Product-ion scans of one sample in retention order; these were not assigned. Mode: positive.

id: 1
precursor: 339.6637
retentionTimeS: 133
mz_array: [84.0825,110.0716,120.0813,124.0370,130.0488,134.0707,136.0732,147.0759,147.1145,165.0779,166.0591,179.1006,180.0775,183.1190,189.0757,190.0619,193.0724,196.1081,207.0876,208.9980,217.0710,218.0614,219.0904,227.1006,235.0828,236.0843,244.1290,253.0643,271.0756,276.1098,294.1213,304.1038,305.1061,306.1159,322.1147,323.1118]
intensity_array: [7,13,5,7,15,12,11,10,5,17,6,7,25,5,20,29,18,5,9,6,22,11,9,8,100,17,7,10,7,6,15,38,13,5,26,6]

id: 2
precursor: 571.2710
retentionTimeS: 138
mz_array: [120.0805,126.0545,129.1032,155.1215,185.0553,186.0611,187.1076,188.1108,195.1131,199.1085,213.0854,216.0990,217.0837,217.1337,226.1188,227.1046,228.1063,234.1115,240.0998,244.1267,245.1286,258.1065,259.1090,268.0927,286.1032,323.1696,331.1620,339.1684,340.1860,342.1812,359.1586,360.1452,367.1596,428.2123,454.2270,569.2957]
intensity_array: [27,8,17,7,10,13,100,18,10,40,9,19,28,52,30,44,8,12,18,8,24,10,11,58,23,8,42,11,8,7,11,8,19,62,11,8]

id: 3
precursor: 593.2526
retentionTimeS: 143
mz_array: [76.0991,88.0431,102.0541,129.0675,129.1022,136.0814,138.0554,201.1219,202.0519,203.0515,203.0947,216.1028,217.0751,219.0756,233.0972,241.0807,244.1621,245.1275,247.1259,273.1302,274.0969,284.1224,301.1706,308.1605,339.1214,379.1542,396.0427,414.6713,444.9816,478.1926,495.2301,522.2180,523.2180,549.2172,591.1759,593.2521]
intensity_array: [7,8,10,15,11,10,15,9,12,9,11,7,9,10,11,8,7,8,9,7,7,10,8,8,8,9,8,7,9,7,8,52,17,8,8,100]

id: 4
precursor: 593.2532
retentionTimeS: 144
mz_array: [129.1060,138.0543,147.0754,168.0614,170.0566,172.1054,187.1123,200.1174,201.0577,202.0521,205.1028,209.0990,219.0790,225.1235,239.0981,244.1681,263.1092,269.1276,284.1251,294.1815,333.1704,348.1253,360.1343,379.1599,380.1552,407.1426,425.1580,430.2126,469.1481,488.0903,492.2157,493.2036,522.2142,523.2188,549.2264,593.2537]
intensity_array: [10,13,10,6,6,9,8,7,7,9,7,6,10,8,7,7,6,7,8,6,6,8,6,10,7,7,9,6,9,7,8,9,28,9,12,100]

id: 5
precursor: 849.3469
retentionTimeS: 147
mz_array: [102.0530,203.1039,227.0650,231.0992,242.1487,244.0904,245.0762,247.1120,262.1023,263.1061,276.1339,310.1078,312.1543,346.1238,358.1574,359.1686,374.1105,375.1878,441.1994,447.1797,457.1531,459.2060,469.1903,475.1665,476.1685,486.2227,570.2390,587.2657,588.2495,589.2479,603.2362,619.2589,701.2202,716.3084,847.2842,849.3503]
intensity_array: [47,61,26,92,38,27,75,23,70,48,24,21,23,100,44,28,22,50,22,23,63,28,24,88,31,22,42,21,56,37,32,21,24,39,28,89]

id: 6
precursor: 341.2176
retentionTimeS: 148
mz_array: [84.0427,85.0549,93.0492,103.0574,110.0713,120.0811,129.1012,130.0501,130.0665,130.0914,136.0777,144.0828,146.0652,147.0784,164.0796,165.0806,183.0722,183.1482,190.0631,193.0707,201.1215,207.0899,210.0977,217.0735,218.0608,227.1001,229.0476,235.0830,244.1337,244.1687,272.1690,283.1419,299.0862,304.1040,304.1328,322.1134]
intensity_array: [21,18,18,23,64,21,25,24,18,20,21,21,22,20,23,28,18,20,27,53,23,20,18,36,24,25,18,100,21,23,25,22,22,28,23,60]

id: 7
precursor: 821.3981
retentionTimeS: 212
mz_array: [86.0967,183.1519,195.1149,211.1484,212.1438,215.1426,217.1360,226.1227,229.1586,230.1156,244.1324,267.1203,295.1149,295.1792,300.1377,314.1738,323.1747,326.2116,328.1704,331.1667,341.1855,382.2128,392.1681,410.2102,428.2194,429.2204,430.2350,431.2388,439.2937,440.2563,500.2777,509.2775,527.2891,528.2924,529.2955,821.3979]
intensity_array: [4,4,4,8,3,4,3,6,4,5,11,6,7,3,3,5,11,10,7,3,5,4,13,4,18,4,9,3,10,3,4,3,100,25,4,16]

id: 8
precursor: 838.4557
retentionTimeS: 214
mz_array: [155.0832,183.1516,211.1467,217.1358,230.1165,231.1186,240.1722,245.1312,246.1335,252.1373,253.1397,268.1690,337.2274,338.2295,342.1843,365.2223,366.2249,399.2066,440.2536,462.2745,484.2962,497.2745,512.2928,577.3033,578.3079,581.3512,582.3525,594.3314,595.3334,596.3353,609.3452,610.3477,741.3997,742.4016,821.4289,838.4561]
intensity_array: [11,13,3,7,36,3,4,13,2,13,2,2,60,11,3,72,13,6,6,4,2,2,4,7,2,8,3,100,27,5,25,9,5,3,3,87]

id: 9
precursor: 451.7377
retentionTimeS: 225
mz_array: [86.0984,110.0717,116.0729,120.0819,121.0858,129.1034,130.0870,136.0771,147.1177,155.0818,159.0926,166.0899,167.0837,183.1516,184.1099,195.0769,195.1497,201.1238,207.1128,211.1827,212.1048,213.1221,217.0998,217.1354,223.1502,229.1559,230.1545,235.1127,245.1314,309.1515,310.1488,332.1253,350.1382,351.1413,435.2297,447.1915]
intensity_array: [6,14,10,100,9,11,6,5,6,7,6,5,18,16,8,7,7,15,15,6,19,5,8,14,7,44,5,6,6,8,6,16,22,7,9,8]

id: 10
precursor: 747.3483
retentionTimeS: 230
mz_array: [101.1082,127.0874,129.1036,130.0885,147.1147,155.0854,169.1353,211.1454,214.0556,217.1357,226.1578,227.1569,229.1579,230.1185,232.0662,244.1344,244.1689,245.1313,245.1719,246.1730,260.0625,263.1437,326.2123,329.1197,330.1239,357.1168,358.1186,359.1152,360.1935,391.2401,488.2951,504.1859,518.2250,530.3004,729.3396,747.3484]
intensity_array: [4,1,12,3,11,2,1,4,2,6,15,2,8,1,7,2,100,2,13,1,4,2,2,5,1,30,8,2,4,3,4,3,2,2,1,79]

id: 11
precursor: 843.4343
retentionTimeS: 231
mz_array: [116.0739,120.0824,155.0839,169.1364,183.1514,211.1486,215.1409,229.1580,230.1153,230.1593,244.1318,245.1327,272.1664,279.1345,284.1281,286.1836,326.2130,327.2108,337.2261,343.2019,344.1852,383.2328,397.2132,433.2156,440.2555,447.2288,504.2849,530.3057,603.3544,604.3604,627.3732,744.3667,745.3642,840.3997,841.4624,843.4335]
intensity_array: [1,2,3,2,3,1,3,10,3,2,2,2,2,2,2,1,3,2,2,1,4,2,2,2,3,1,1,3,6,2,2,6,2,1,1,100]

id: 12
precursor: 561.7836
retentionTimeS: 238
mz_array: [86.0974,110.0726,116.0711,120.0812,129.1037,136.0763,137.0801,148.0588,167.1209,169.1346,171.1530,183.1495,211.1425,212.1455,217.1341,218.1368,229.1532,230.1138,230.1577,233.1318,235.1448,236.1470,244.1318,245.1298,246.1292,263.1398,264.1408,338.2202,360.1910,361.1950,362.1944,430.7195,502.2579,527.2944,528.2992,561.7820]
intensity_array: [5,7,8,14,6,100,6,4,5,4,4,8,7,5,44,9,11,18,4,5,33,12,7,13,4,31,10,4,26,21,5,10,7,9,4,5]

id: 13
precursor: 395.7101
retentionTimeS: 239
mz_array: [91.0549,110.0715,116.0728,119.0484,120.0810,121.0850,127.0872,132.0811,136.0761,137.0775,155.0811,183.1497,197.1304,217.1339,218.1360,229.1544,230.1580,233.1291,234.1325,239.1267,245.1293,246.1316,257.1295,261.1235,262.1257,273.1220,274.1545,279.1392,286.1758,290.1492,302.1487,318.1459,362.1876,371.2076,387.2007,390.1804]
intensity_array: [7,10,5,5,40,6,11,5,100,11,33,8,4,80,11,33,4,45,6,4,50,9,5,39,8,6,4,5,6,11,15,13,5,6,4,6]

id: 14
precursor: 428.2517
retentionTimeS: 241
mz_array: [110.0707,120.0814,136.0763,153.1014,167.1190,169.1332,171.1126,171.1504,181.0961,185.1274,195.1130,197.1278,198.1307,199.1079,199.1421,200.1101,229.1542,236.1377,254.1534,263.1383,264.1436,268.2016,270.1804,280.1648,281.1715,296.1955,297.1990,298.1754,299.1795,353.2192,360.1910,369.2478,379.2324,395.2630,397.2427,398.2468]
intensity_array: [6,11,6,8,6,51,51,11,14,5,6,100,8,72,15,7,9,10,6,68,10,7,6,24,5,42,11,95,14,6,17,20,10,15,81,13]

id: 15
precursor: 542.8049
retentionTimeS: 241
mz_array: [119.0811,120.0807,126.0552,169.1335,170.1361,171.1126,181.0977,185.0923,195.0755,195.1116,197.1288,198.1309,199.1078,199.1437,202.1200,212.1032,213.0861,229.1560,230.1133,231.1152,263.1386,264.1427,280.1656,296.1960,297.1977,298.1745,311.1669,313.1471,314.1334,331.1604,360.1914,361.1922,395.2626,397.2435,478.2998,509.2758]
intensity_array: [14,4,4,32,4,4,5,4,7,8,48,5,8,4,5,7,4,5,32,5,100,19,5,26,6,12,4,4,5,16,70,22,8,7,4,4]

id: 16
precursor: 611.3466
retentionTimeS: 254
mz_array: [101.0734,116.0703,120.0811,169.1334,173.1296,181.0971,183.1486,195.1116,197.1284,198.1302,201.1232,209.0898,212.1013,217.1334,227.1045,229.1186,229.1524,230.1153,245.1136,245.1559,246.1185,294.1812,295.1871,296.1964,297.1990,342.1791,343.1829,358.2102,393.2424,395.2609,427.2678,455.2651,472.2939,492.3176,583.3231,584.3256]
intensity_array: [8,8,16,23,7,5,9,8,39,7,15,10,7,12,6,7,10,5,100,7,8,6,8,28,10,17,6,6,6,11,8,18,8,6,14,8]

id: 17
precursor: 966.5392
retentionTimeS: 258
mz_array: [126.0552,169.1361,195.1153,197.1319,263.1413,264.1447,268.2033,292.1302,296.1996,310.1427,360.1956,361.1977,362.2015,381.2164,409.2115,410.2155,459.2628,460.2686,480.2860,481.2880,508.2799,509.2829,510.2909,607.3510,608.3542]
intensity_array: [1,4,2,2,13,2,1,1,2,2,100,23,2,3,14,3,3,1,4,1,20,5,1,10,3]

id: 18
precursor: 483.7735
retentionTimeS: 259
mz_array: [110.0707,120.0824,132.0806,140.0708,167.0835,169.1356,170.1390,171.1514,185.0938,188.1449,195.1143,197.1305,198.1331,199.1460,215.1422,217.1348,245.1666,263.1424,264.1454,266.1229,273.1617,292.1340,294.1827,296.1992,297.2013,310.1402,360.1929,361.1978,365.2601,381.2171,393.2502,395.2689,396.2659,409.2108,481.2671,482.2714]
intensity_array: [10,17,11,19,11,60,14,11,16,12,14,100,16,10,15,13,14,89,22,10,10,15,14,63,14,27,31,11,10,17,16,29,11,27,29,15]

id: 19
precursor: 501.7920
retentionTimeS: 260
mz_array: [86.0996,102.0588,110.0744,116.0727,120.0828,136.0780,146.0644,155.0849,169.1333,185.1686,188.0732,197.1325,217.1395,229.1562,244.1299,245.1297,252.1385,261.1235,263.1418,264.1459,278.1597,287.1373,323.1420,323.1789,332.1726,335.6768,358.6814,359.1721,375.2391,380.6750,407.1977,408.2022,429.2135,429.7251,480.7367,481.2296]
intensity_array: [33,23,35,22,100,81,22,31,34,41,46,24,49,67,26,24,24,27,32,23,26,37,24,28,48,25,41,24,25,37,65,42,77,25,56,31]

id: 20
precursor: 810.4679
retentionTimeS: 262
mz_array: [86.0972,126.0554,166.0868,167.1212,169.1340,195.1143,197.1288,200.1404,213.1266,215.1370,228.1349,229.1521,230.1149,263.1402,264.1439,265.1459,296.1973,308.1944,325.1866,326.2048,360.1932,361.1967,362.2008,391.2364,395.2630,397.2465,409.2464,459.2577,537.3035,565.3356,610.3547,620.3443,636.3732,638.3501,639.3571,737.4206]
intensity_array: [2,4,2,3,2,4,4,9,2,2,6,3,2,42,10,2,2,5,3,2,100,25,5,3,2,2,3,4,4,2,3,3,3,9,2,2]

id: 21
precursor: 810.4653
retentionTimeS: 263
mz_array: [86.0966,126.0548,166.0869,167.1181,169.1325,183.1133,195.1136,197.1297,200.1399,201.1452,228.1348,229.1543,245.1223,263.1391,264.1408,296.1965,308.1969,325.1848,326.2066,331.1619,360.1916,361.1935,362.1982,391.2354,405.2150,409.2421,459.2594,517.3042,537.3061,538.3005,610.3552,620.3370,621.3427,638.3490,639.3527,725.4152]
intensity_array: [2,2,2,3,3,1,5,3,9,1,5,3,2,54,8,2,6,2,2,1,100,28,5,2,1,6,5,2,3,1,2,4,2,7,3,2]

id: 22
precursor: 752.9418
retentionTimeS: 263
mz_array: [98.0599,116.0725,126.0529,166.0851,169.1331,183.1480,195.1138,197.1287,211.1437,213.0904,213.1248,217.1315,229.1570,230.1113,231.1073,233.1270,234.1334,244.1282,263.1381,264.1420,296.1945,308.1943,326.2054,331.1624,360.1905,361.1925,362.1966,362.2292,397.2034,409.2426,537.3046,620.3351,638.3491,650.3928,733.4163,751.4280]
intensity_array: [4,3,3,3,8,9,5,4,7,4,3,3,7,2,2,5,3,3,54,9,2,6,4,3,100,28,4,2,2,4,3,2,6,3,4,7]

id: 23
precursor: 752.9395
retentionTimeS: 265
mz_array: [86.0949,116.0707,126.0569,127.0885,166.0927,167.0819,169.1325,183.1488,195.1132,197.1247,211.1435,229.1531,244.1281,245.1148,263.1385,264.1402,296.1906,308.1928,312.1914,342.1867,360.1899,361.1928,362.1943,391.2263,409.2492,424.7433,440.2513,504.3143,523.8218,537.3042,620.3301,638.3488,651.3835,707.4102,733.4241,751.4307]
intensity_array: [4,5,3,3,3,4,3,7,5,6,10,7,4,3,52,10,3,7,3,3,100,24,4,4,3,4,4,3,4,4,3,8,3,3,3,6]

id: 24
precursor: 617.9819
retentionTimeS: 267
mz_array: [110.0696,116.0692,120.0811,139.0871,147.0768,183.1472,195.1107,211.1435,215.1358,217.1312,229.1543,232.0598,235.1178,244.1293,245.1290,261.1365,262.1361,266.1241,268.1624,278.1487,284.1265,296.1599,315.1521,327.2060,341.1797,357.1080,360.1948,363.1734,367.2373,386.1795,393.9755,405.7198,419.7178,477.9891,540.0048,607.8267]
intensity_array: [21,40,50,13,19,18,22,15,14,17,27,30,22,100,29,16,19,28,13,28,16,20,17,13,80,34,13,30,14,14,18,13,19,17,51,14]

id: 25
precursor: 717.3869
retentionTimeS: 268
mz_array: [126.0536,129.1031,169.1343,183.1518,197.1275,217.1287,227.1009,229.1548,230.1162,231.0941,235.1055,244.1289,245.1142,246.1114,263.1366,278.1655,284.1552,296.1982,310.1372,310.1760,326.2044,342.1787,355.1622,360.1909,361.1918,365.2101,381.2132,409.2061,427.2790,455.2671,472.2924,508.2709,555.3302,568.1526,583.3196,607.3434]
intensity_array: [15,17,42,21,24,20,15,100,18,26,24,31,100,21,17,15,14,20,19,16,14,28,19,28,16,17,19,63,15,23,16,30,19,15,34,15]

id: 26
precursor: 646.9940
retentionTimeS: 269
mz_array: [104.0538,110.0716,120.0815,129.0995,165.1149,167.1202,183.1491,195.1123,198.1297,199.1102,211.1450,212.1407,217.1336,226.1195,229.1574,235.1243,244.1358,245.1237,252.1360,270.1796,278.1486,296.1593,314.1350,315.1525,323.1715,331.1636,363.1783,395.2316,411.1912,419.7174,428.2119,429.2137,468.2347,468.7496,500.2335,573.3130]
intensity_array: [25,72,31,44,25,44,55,27,36,26,34,43,26,37,40,44,30,28,25,25,46,34,34,36,35,41,30,27,25,51,100,29,28,28,27,26]

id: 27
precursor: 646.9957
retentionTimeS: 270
mz_array: [104.0541,110.0737,120.0808,136.0758,155.0907,183.1497,195.1149,217.1271,226.1178,229.1529,230.1096,235.1169,244.1301,266.1238,278.1498,296.1629,315.1494,323.1683,331.1607,342.1874,355.1614,363.1770,367.0860,377.2205,395.2244,410.2052,428.2173,429.2190,439.2860,500.2445,558.2956,567.2975,573.3111,607.8126,617.8338,628.2892]
intensity_array: [32,55,94,34,36,85,44,39,63,90,40,46,33,98,50,44,41,32,78,41,35,100,32,33,44,34,100,43,46,46,33,54,53,49,32,40]

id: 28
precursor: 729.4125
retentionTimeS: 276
mz_array: [120.0818,126.0537,138.0907,183.1549,195.1123,197.1297,199.1081,200.1410,211.1432,214.1304,215.1417,217.1340,226.1232,227.1032,229.1208,229.1575,230.1131,244.1623,245.1273,308.1923,314.1837,326.1789,326.2070,342.1857,344.1811,345.1792,358.2124,368.2017,455.2616,472.2990,473.2663,537.3049,583.3232,584.3327,631.8075,638.3549]
intensity_array: [23,32,19,43,24,22,28,85,32,22,21,54,19,60,23,30,21,20,36,25,28,19,25,45,97,20,39,19,26,26,27,20,100,21,19,26]

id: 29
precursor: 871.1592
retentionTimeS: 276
mz_array: [116.0720,120.0829,126.0571,173.1327,197.1297,199.1080,217.1343,226.1212,227.1023,228.1090,229.1158,229.1578,230.1140,245.1268,247.1313,326.1610,340.1570,342.1794,344.1813,345.1880,346.1834,427.2687,453.2427,455.2613,523.2439,537.3014,555.3298,556.3378,583.3231,584.3282,585.3245,635.3462,638.3484,653.3635,690.2965,834.4593]
intensity_array: [13,12,14,14,19,34,13,21,50,23,31,13,13,19,19,19,30,27,100,32,24,15,36,35,15,16,17,12,72,34,13,22,30,23,14,16]

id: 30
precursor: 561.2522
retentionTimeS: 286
mz_array: [86.0960,110.0721,120.0812,129.0996,133.0864,136.0757,138.1278,183.1521,187.0756,229.1501,232.0654,235.1430,245.1234,263.1405,308.1895,310.1647,382.1819,394.1927,394.6931,415.1791,419.7218,430.1808,441.2119,441.7129,454.7033,468.2046,469.2248,476.7262,477.7403,511.7118,513.7443,525.2562,525.7516,526.7792,547.7621,561.2543]
intensity_array: [21,22,27,24,24,31,31,35,26,33,22,25,25,29,21,24,29,31,23,22,23,40,77,63,24,26,25,28,30,33,22,100,46,26,21,64]

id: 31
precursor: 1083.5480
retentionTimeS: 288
mz_array: [98.0624,136.0781,166.0854,183.1525,209.1305,229.1472,245.1276,255.1354,261.1321,277.1232,310.1401,337.2242,338.2282,360.1876,365.2178,375.1618,375.2465,395.2730,415.2572,512.2753,514.2451,516.0181,572.2740,577.3116,584.3187,719.3406,750.8996,761.4062,814.0132,824.6703,839.4316,999.9281,1036.1417,1055.5526,1057.5375,1083.5457]
intensity_array: [20,32,19,27,19,21,25,19,26,18,19,32,29,21,61,18,18,18,19,22,19,28,22,22,18,35,19,20,19,19,21,20,19,39,33,100]

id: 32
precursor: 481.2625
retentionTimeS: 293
mz_array: [91.0580,102.0524,110.0702,112.0919,147.0422,152.9799,157.0657,161.1025,171.0639,187.1040,189.9716,196.0803,226.1596,229.1595,233.1879,236.1313,242.1353,244.0465,250.9963,251.1495,263.1576,266.0970,273.0616,278.1534,317.1281,326.0862,347.6897,351.0410,351.1863,372.1918,376.1792,406.2910,423.2485,426.1365,440.2523,481.2599]
intensity_array: [9,13,12,9,9,9,10,8,8,9,9,11,10,11,12,10,9,12,8,8,9,9,11,9,14,9,8,10,9,9,8,9,12,10,9,100]

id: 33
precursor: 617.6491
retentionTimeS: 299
mz_array: [84.0486,120.0801,126.0562,147.0814,155.0906,181.0986,183.1506,199.1055,227.1036,235.1178,243.1073,244.1289,249.1026,252.1500,266.1257,278.1483,280.1679,296.1591,315.1490,331.9527,341.1798,342.1855,345.1933,349.2279,363.1748,374.1844,377.2120,395.2447,413.2559,419.7160,420.7256,477.9848,517.6041,526.2618,558.2922,558.7791]
intensity_array: [22,78,18,32,25,19,22,25,18,47,25,62,22,26,68,34,24,30,27,19,100,22,20,18,62,21,35,21,20,23,22,38,20,21,26,36]

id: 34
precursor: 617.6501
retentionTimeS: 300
mz_array: [110.0711,116.0708,120.0810,147.0772,155.0910,187.1111,195.1129,199.1052,217.1164,235.1200,244.1295,245.1272,246.1353,251.1172,266.1240,287.9407,295.1754,296.1574,297.1724,315.1523,324.2196,341.1817,343.1705,363.1764,391.1744,406.2164,455.9797,468.2513,476.2291,529.5165,540.0032,558.0107,558.2844,573.3232,582.7440,607.8229]
intensity_array: [59,41,43,58,47,40,42,26,30,28,90,31,30,27,53,27,25,41,30,42,24,100,42,72,34,26,26,31,32,25,57,24,47,34,25,26]

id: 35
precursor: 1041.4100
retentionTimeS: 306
mz_array: [100.0209,120.0829,130.0685,155.0235,159.0908,185.0396,187.0887,197.1264,202.0715,247.0964,266.1498,267.1524,268.1453,275.0874,286.0959,314.0951,315.1700,344.0965,365.2133,371.1175,390.1748,428.1367,429.1389,489.7211,530.1892,631.2728,651.2866,694.2764,747.2238,776.2587,804.2582,821.2816,871.2693,887.2900,904.3260,1032.9000]
intensity_array: [15,20,26,17,22,11,10,22,11,16,100,21,16,14,12,60,11,15,23,12,11,24,12,11,10,21,15,10,11,13,13,17,12,11,11,10]

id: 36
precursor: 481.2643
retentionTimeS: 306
mz_array: [87.0463,88.0470,91.0566,105.0323,110.0750,112.0877,115.0896,120.0787,121.0177,129.1083,130.0859,141.1015,155.1215,158.0591,172.0953,175.1175,183.1462,189.0494,194.0800,197.1270,199.1092,201.1226,202.1302,226.1297,227.0704,229.1589,248.1512,254.0980,274.1454,275.1547,301.1365,310.8164,362.1441,424.0668,444.8690,481.2604]
intensity_array: [9,9,8,7,13,10,8,13,8,7,9,8,8,7,10,6,11,7,7,7,7,7,8,7,7,7,7,9,8,7,7,7,7,7,8,100]

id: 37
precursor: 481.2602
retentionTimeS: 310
mz_array: [50.9157,105.0710,110.0692,123.0798,125.0921,159.0860,172.0971,174.1299,186.1245,188.0715,207.1348,212.0892,229.1289,247.1004,252.1441,256.1210,263.1302,263.1707,281.9992,297.6833,299.8824,307.0014,309.1716,315.1808,330.1732,364.1709,367.1662,370.1255,378.0091,404.0826,423.2365,428.7094,435.0794,463.2342,477.2495,481.2622]
intensity_array: [8,9,20,8,9,13,21,8,11,13,10,10,12,8,8,9,10,9,9,9,9,8,9,8,10,8,11,10,8,8,10,8,8,8,9,100]

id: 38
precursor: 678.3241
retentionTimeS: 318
mz_array: [95.0146,116.0708,161.0294,183.1497,184.1537,211.1437,212.1492,229.1540,230.1584,240.0404,258.0513,259.0567,269.0598,307.1199,325.1298,325.1766,326.1326,326.2063,327.1360,327.2109,353.1231,353.1689,354.1259,355.1987,382.0391,405.1862,442.2653,450.1740,458.9828,472.8672,520.6394,563.2606,564.2680,628.7885,657.7812,669.9913]
intensity_array: [4,21,4,74,13,65,7,14,5,17,37,9,5,4,100,14,37,20,4,10,72,6,24,4,4,5,4,12,4,4,4,5,4,4,4,4]

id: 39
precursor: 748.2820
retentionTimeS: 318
mz_array: [95.0875,98.9839,151.1515,155.0099,172.0966,180.0658,195.1157,200.1372,211.0398,229.0464,234.9754,245.0704,250.9807,261.1302,265.0443,290.9994,299.2587,300.2591,326.2087,327.0419,332.9820,350.8923,379.2153,395.1381,414.1824,422.2707,436.2485,516.1272,521.5696,534.1515,562.0247,571.1993,602.4285,605.0170,610.2355,691.7860]
intensity_array: [9,17,9,22,13,13,9,9,13,9,12,9,10,9,8,12,100,18,9,10,8,9,13,9,10,20,11,9,10,9,9,10,11,9,9,9]

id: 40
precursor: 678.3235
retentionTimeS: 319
mz_array: [86.0976,116.0711,142.0832,175.0834,183.1496,211.1450,212.1471,218.7452,229.1541,235.0948,240.0414,258.0517,259.0522,310.0775,325.1296,326.1327,326.2060,327.1376,327.2134,353.1234,354.0076,354.1280,360.1844,409.2013,422.1862,422.5130,430.1387,450.1747,454.7934,454.9715,485.2209,493.9711,506.5128,518.2111,526.7759,563.2659]
intensity_array: [4,14,4,4,100,76,11,4,8,4,12,33,4,4,77,22,39,4,5,75,4,18,4,4,6,4,4,13,4,4,4,4,4,4,4,4]

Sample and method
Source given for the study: environmental samples
Instrument: maXis
Preparation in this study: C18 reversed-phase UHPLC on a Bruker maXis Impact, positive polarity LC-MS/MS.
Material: bacterial isolate
Setting: cave
Project: Cave Bacteria Metabolic Profiling
